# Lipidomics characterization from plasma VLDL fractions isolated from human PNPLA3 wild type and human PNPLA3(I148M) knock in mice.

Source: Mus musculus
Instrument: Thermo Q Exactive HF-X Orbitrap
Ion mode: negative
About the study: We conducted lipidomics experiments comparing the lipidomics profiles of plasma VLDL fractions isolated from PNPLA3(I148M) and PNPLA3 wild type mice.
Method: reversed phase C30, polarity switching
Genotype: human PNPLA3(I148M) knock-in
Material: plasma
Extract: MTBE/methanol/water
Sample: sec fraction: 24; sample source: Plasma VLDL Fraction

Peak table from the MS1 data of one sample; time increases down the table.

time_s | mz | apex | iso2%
597 | 212.979 | 1.0e5 | -
597 | 466.945 | 6.4e4 | -
598 | 280.090 | 6.1e4 | -
600 | 384.949 | 7.8e4 | -
600 | 299.098 | 7.1e4 | -
602 | 201.099 | 1.2e5 | -
602 | 253.145 | 8.4e4 | -
602 | 343.124 | 6.2e4 | -
603 | 267.068 | 8.5e4 | -
603 | 610.842 | 6.2e4 | -
604 | 227.028 | 6.6e4 | -
604 | 212.911 | 2.4e5 | -
604 | 257.939 | 1.8e5 | -
604 | 224.966 | 1.4e5 | -
605 | 652.829 | 6.7e4 | -
606 | 210.884 | 1.1e5 | -
606 | 250.981 | 1.0e5 | -
607 | 640.811 | 9.1e4 | -
607 | 248.827 | 8.9e4 | -
607 | 301.524 | 7.8e4 | -
608 | 330.112 | 7.7e4 | -
608 | 201.099 | 7.5e4 | -
608 | 500.907 | 6.7e4 | -
609 | 262.990 | 9.1e4 | -
609 | 550.881 | 8.3e4 | -
612 | 248.830 | 9.9e4 | -
612 | 249.120 | 9.2e4 | -
612 | 325.185 | 7.9e4 | -
612 | 769.573 | 1.1e5 | -
612 | 248.936 | 9.8e4 | -
612 | 367.135 | 6.4e4 | -
614 | 267.068 | 7.8e4 | -
614 | 294.954 | 6.0e4 | -
615 | 814.602 | 6.1e4 | -
617 | 278.111 | 7.4e4 | -
617 | 590.898 | 7.3e4 | -
618 | 610.843 | 7.2e4 | -
618 | 735.582 | 6.9e4 | -
618 | 230.041 | 6.6e4 | -
619 | 702.588 | 1.7e5 | -
